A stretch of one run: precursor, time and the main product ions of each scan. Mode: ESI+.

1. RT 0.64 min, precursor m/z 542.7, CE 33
m/z RA
291.0 184
374.6 70
458.6 999

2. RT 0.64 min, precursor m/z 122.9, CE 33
m/z RA
104.0 12
105.1 1
122.8 999

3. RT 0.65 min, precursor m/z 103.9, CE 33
m/z RA
104.0 999

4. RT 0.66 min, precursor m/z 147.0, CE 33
m/z RA
130.0 999

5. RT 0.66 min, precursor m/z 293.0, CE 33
m/z RA
106.1 24
130.1 98
146.9 999

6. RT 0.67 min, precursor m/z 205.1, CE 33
m/z RA
169.1 61
170.0 388
186.3 145
187.1 999
188.0 30

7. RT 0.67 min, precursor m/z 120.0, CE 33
m/z RA
73.8 884
101.9 999
120.0 616

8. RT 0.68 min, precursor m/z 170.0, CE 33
m/z RA
55.9 46
73.8 314
77.9 857
79.0 21
102.0 39
123.0 128
133.0 22
134.0 72
141.1 162
142.2 23
151.0 248
152.0 999
153.0 45

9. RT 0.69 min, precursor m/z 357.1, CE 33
m/z RA
169.9 61
338.4 355
339.2 999
340.2 27

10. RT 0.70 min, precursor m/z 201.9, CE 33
m/z RA
113.0 77
141.1 98
144.9 77
155.2 178
159.1 85
166.9 83
168.9 199
170.0 427
173.1 93
174.1 118
175.2 84
183.1 999
184.1 802
185.2 591

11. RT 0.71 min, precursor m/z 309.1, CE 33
m/z RA
225.1 23
273.3 212
274.2 26
291.1 999
292.1 22

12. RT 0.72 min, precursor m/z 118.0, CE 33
m/z RA
87.0 101
99.9 535
101.0 45
117.9 999

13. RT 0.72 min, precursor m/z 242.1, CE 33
m/z RA
79.8 999

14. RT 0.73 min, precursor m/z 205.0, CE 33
m/z RA
169.9 431
186.2 199
187.1 999
188.0 21

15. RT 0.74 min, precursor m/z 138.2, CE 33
m/z RA
90.9 23
92.0 6
109.0 11
118.9 56
120.0 16
121.1 7
138.0 999

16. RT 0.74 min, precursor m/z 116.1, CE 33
m/z RA
69.9 387
115.9 999

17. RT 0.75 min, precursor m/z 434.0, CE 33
m/z RA
254.9 507
416.9 999

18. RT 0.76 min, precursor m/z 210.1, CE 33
m/z RA
192.9 999

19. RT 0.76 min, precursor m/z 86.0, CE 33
m/z RA
85.9 999

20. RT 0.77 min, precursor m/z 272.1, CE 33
m/z RA
255.0 999

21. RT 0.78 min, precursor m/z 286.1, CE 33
m/z RA
123.9 999
251.1 47
269.1 28

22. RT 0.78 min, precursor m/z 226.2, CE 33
m/z RA
102.9 195
123.9 999
125.0 64

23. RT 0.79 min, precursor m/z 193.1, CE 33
m/z RA
129.0 46
139.0 37
146.9 999
156.9 830
164.2 33
164.8 82
174.8 322

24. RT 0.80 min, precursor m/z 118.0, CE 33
m/z RA
99.9 166
100.9 999
118.0 760

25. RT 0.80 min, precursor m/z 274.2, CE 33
m/z RA
199.1 999
200.1 58

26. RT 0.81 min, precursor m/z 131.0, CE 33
m/z RA
113.9 999
131.0 176

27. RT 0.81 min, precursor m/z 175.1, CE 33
m/z RA
84.0 75
112.1 999
115.1 24
116.0 26
128.2 468
128.9 727
140.0 23
157.0 341
158.1 29

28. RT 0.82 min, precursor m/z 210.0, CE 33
m/z RA
135.2 34
178.0 102
191.4 54
192.6 404
193.2 999

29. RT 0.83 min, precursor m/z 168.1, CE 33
m/z RA
120.9 21
122.0 35
149.2 29
150.1 141
150.9 999

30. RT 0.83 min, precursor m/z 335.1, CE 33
m/z RA
122.9 999

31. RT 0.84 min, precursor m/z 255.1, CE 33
m/z RA
122.9 999

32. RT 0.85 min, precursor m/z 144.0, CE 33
m/z RA
83.9 999
124.9 30
144.0 368

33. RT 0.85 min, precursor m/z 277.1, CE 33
m/z RA
106.0 92
132.0 47
162.1 157
163.1 361
170.1 36
188.1 65
194.2 465
195.1 50
201.1 35
219.1 595
220.1 999
221.2 125
234.2 117
246.1 67

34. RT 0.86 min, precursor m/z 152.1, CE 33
m/z RA
89.0 24
123.0 221
124.1 52
133.0 51
134.0 58
134.8 999
152.1 54

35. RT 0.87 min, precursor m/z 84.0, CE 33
m/z RA
83.9 999

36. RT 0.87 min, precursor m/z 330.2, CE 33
m/z RA
162.9 28
241.0 62
259.0 407
277.0 67
295.0 999
312.4 45
313.1 52

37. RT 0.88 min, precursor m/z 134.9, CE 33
m/z RA
88.0 35
88.9 999
106.7 401
115.9 63
116.8 130
135.1 169

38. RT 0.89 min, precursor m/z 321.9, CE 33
m/z RA
278.0 999

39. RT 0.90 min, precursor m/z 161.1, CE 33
m/z RA
130.0 999
131.1 73
132.1 31
133.1 25
144.1 31
145.9 20
161.0 298

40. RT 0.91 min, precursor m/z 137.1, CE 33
m/z RA
136.0 999
137.0 118

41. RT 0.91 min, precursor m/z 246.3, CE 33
m/z RA
84.0 157
136.0 66
146.2 66
163.0 71
172.1 201
184.0 136
189.1 695
190.1 83
201.1 70
203.1 359
215.1 999
216.2 173
228.0 91
229.2 102

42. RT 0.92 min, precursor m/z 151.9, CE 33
m/z RA
89.0 30
108.9 40
123.1 677
124.0 125
133.1 136
134.5 418
135.1 999
151.9 409

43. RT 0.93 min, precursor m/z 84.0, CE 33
m/z RA
83.0 10
83.9 999

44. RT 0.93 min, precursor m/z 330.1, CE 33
m/z RA
136.0 27
163.0 35
198.0 25
217.1 25
241.1 33
259.0 249
277.0 67
295.0 999
312.5 77
313.2 45

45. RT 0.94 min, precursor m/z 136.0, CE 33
m/z RA
88.9 25
106.9 14
117.0 5
118.0 6
135.9 999

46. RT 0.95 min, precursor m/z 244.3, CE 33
m/z RA
81.8 31
83.9 999
84.8 49
112.0 142
144.0 50
175.1 28
199.1 49
213.2 20
215.1 252
216.1 57
225.2 23
226.2 39
227.2 89

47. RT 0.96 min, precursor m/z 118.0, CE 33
m/z RA
71.9 999
118.0 237

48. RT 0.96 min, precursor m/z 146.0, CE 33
m/z RA
59.9 63
85.8 125
86.9 427
87.9 13
103.9 391
110.8 12
127.1 59
128.0 567
129.0 307
145.9 999

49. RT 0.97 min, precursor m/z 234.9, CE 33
m/z RA
71.9 40
118.0 999
188.3 24
189.1 39
190.1 102
206.9 31
216.3 25
217.2 99
235.0 22

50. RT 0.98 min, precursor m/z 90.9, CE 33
m/z RA
61.9 30
72.9 93
73.9 26
90.9 999

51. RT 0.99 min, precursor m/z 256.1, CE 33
m/z RA
123.9 999

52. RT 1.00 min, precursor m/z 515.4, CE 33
m/z RA
258.0 72
284.2 132
297.2 76
341.3 999
342.4 179
432.4 237
433.4 45
458.2 322
459.3 79
469.4 206
470.5 59
472.3 86
497.5 215
498.5 55

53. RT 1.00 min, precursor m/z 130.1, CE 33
m/z RA
66.9 6
84.0 13
84.9 142
110.9 21
111.9 187
113.0 7
130.0 999

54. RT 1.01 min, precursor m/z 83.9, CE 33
m/z RA
83.0 16
83.9 999

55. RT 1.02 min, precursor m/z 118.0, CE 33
m/z RA
71.9 953
99.1 20
100.0 34
118.0 999

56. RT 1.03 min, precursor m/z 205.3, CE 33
m/z RA
149.1 59
169.1 72
170.0 375
174.1 25
186.1 365
187.1 999
187.9 97

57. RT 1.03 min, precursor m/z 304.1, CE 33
m/z RA
199.1 225
285.1 20
286.3 163
287.0 999

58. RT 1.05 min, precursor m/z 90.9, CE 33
m/z RA
72.9 69
90.8 999

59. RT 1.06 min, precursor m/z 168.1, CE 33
m/z RA
150.0 999

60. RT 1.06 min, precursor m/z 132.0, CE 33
m/z RA
69.0 36
86.9 52
112.9 5
114.0 33
132.0 999

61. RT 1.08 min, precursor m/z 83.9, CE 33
m/z RA
83.9 999

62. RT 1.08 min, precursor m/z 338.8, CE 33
m/z RA
124.0 68
153.0 52
170.0 999

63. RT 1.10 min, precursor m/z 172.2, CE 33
m/z RA
124.1 308
125.0 999
126.0 42
153.9 433
155.0 50

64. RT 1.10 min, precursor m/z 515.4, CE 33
m/z RA
284.3 169
295.2 109
341.4 733
342.4 123
432.3 574
433.3 128
458.2 999
459.4 280
469.4 183
472.4 351
473.4 92
484.4 93
497.3 240
498.5 69

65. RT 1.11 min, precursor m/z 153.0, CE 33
m/z RA
107.0 275
135.9 999

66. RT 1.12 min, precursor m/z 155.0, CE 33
m/z RA
107.0 98
108.0 304
109.0 234
136.2 102
137.1 999
138.0 817

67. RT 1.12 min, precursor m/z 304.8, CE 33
m/z RA
107.1 22
136.0 69
152.9 999

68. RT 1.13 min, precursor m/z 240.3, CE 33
m/z RA
197.1 999
198.0 133
211.2 280
212.3 39
223.1 44

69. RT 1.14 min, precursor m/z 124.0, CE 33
m/z RA
95.0 7
123.9 999

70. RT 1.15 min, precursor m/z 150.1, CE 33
m/z RA
103.8 281
106.0 91
121.9 22
123.1 116
130.0 53
132.0 784
133.0 999
149.9 102

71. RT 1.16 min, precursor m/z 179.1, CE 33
m/z RA
122.0 88
130.0 47
148.0 999
149.0 94
150.0 43
162.0 62

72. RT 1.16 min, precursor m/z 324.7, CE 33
m/z RA
137.3 131
163.1 788
251.8 274
277.3 233
278.2 213
279.3 202
287.3 146
288.7 306
292.8 264
295.9 306
305.8 220
306.6 972
307.4 999
315.1 348

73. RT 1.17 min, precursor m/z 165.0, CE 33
m/z RA
83.9 52
85.0 60
105.9 190
107.0 396
119.9 32
120.9 76
129.9 23
131.0 113
132.0 142
132.9 999
134.0 51

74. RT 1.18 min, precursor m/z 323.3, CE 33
m/z RA
164.2 110
189.9 119
220.0 66
233.0 84
262.6 107
276.9 75
278.2 75
279.9 70
291.2 78
294.9 999
296.0 75
304.6 217
305.4 273
306.4 81

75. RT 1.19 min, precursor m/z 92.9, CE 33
m/z RA
62.9 43
74.8 15
92.9 999

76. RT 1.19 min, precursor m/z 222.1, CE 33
m/z RA
112.7 81
168.9 111
186.9 999
204.2 110
204.9 139

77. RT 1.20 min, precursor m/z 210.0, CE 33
m/z RA
174.9 54
177.8 25
193.0 999

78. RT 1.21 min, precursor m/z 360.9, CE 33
m/z RA
162.2 90
163.1 999
164.3 74
210.0 68
218.9 149
258.5 75
314.2 102
315.3 112
324.1 214
325.0 369
342.0 136
342.9 307
344.0 396
361.0 90

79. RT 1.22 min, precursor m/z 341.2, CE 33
m/z RA
240.1 28
258.1 386
259.2 59
272.3 55
284.2 999
285.3 153
295.3 79
297.3 75
298.3 234
299.4 39
310.1 111
311.2 22

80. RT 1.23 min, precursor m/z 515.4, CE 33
m/z RA
258.1 92
284.2 188
297.3 103
341.2 999
342.3 207
432.3 455
433.3 103
458.3 659
459.2 143
469.4 209
470.5 69
472.4 164
497.4 176
498.3 48

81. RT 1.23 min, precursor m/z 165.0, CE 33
m/z RA
83.9 54
84.8 60
105.9 194
106.9 400
120.0 30
120.9 98
130.0 29
131.1 109
132.1 150
133.0 999
134.1 48

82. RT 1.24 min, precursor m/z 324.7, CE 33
m/z RA
159.0 226
163.2 309
192.1 404
278.0 309
280.4 420
287.5 241
288.5 462
292.2 536
297.0 239
306.1 999
307.2 762
308.1 390
314.0 209
314.8 261

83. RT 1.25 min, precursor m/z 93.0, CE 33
m/z RA
91.9 107
93.0 999

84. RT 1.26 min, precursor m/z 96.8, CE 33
m/z RA
95.9 467
97.0 999

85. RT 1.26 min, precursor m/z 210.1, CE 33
m/z RA
175.0 61
192.9 999

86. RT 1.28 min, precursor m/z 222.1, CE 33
m/z RA
112.9 101
169.0 106
186.9 999
203.9 101
204.9 158

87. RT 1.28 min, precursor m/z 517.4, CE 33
m/z RA
341.3 32
342.3 86
432.4 21
433.4 85
459.4 100
460.4 21
470.3 999
471.4 178
472.3 27
473.3 29
498.4 73

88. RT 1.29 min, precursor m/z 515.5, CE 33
m/z RA
341.3 124
342.4 22
432.3 98
433.3 24
458.3 109
459.4 30
469.3 999
470.4 273
472.3 33
484.4 24
497.4 68

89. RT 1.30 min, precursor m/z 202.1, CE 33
m/z RA
61.9 67
102.0 999
145.9 95

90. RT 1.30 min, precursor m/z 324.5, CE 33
m/z RA
163.1 44
219.2 54
277.3 95
278.2 24
291.8 240
305.1 96
307.1 999
308.2 67

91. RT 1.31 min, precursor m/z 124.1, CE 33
m/z RA
106.9 999
123.9 47

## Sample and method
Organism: Nicotiana tabacum
Method: LC-MS positive ion mode, Thermo LTQ
Strain: White Burley
Material: leaf
Title: M-CMV infected Nicotiana tabacum
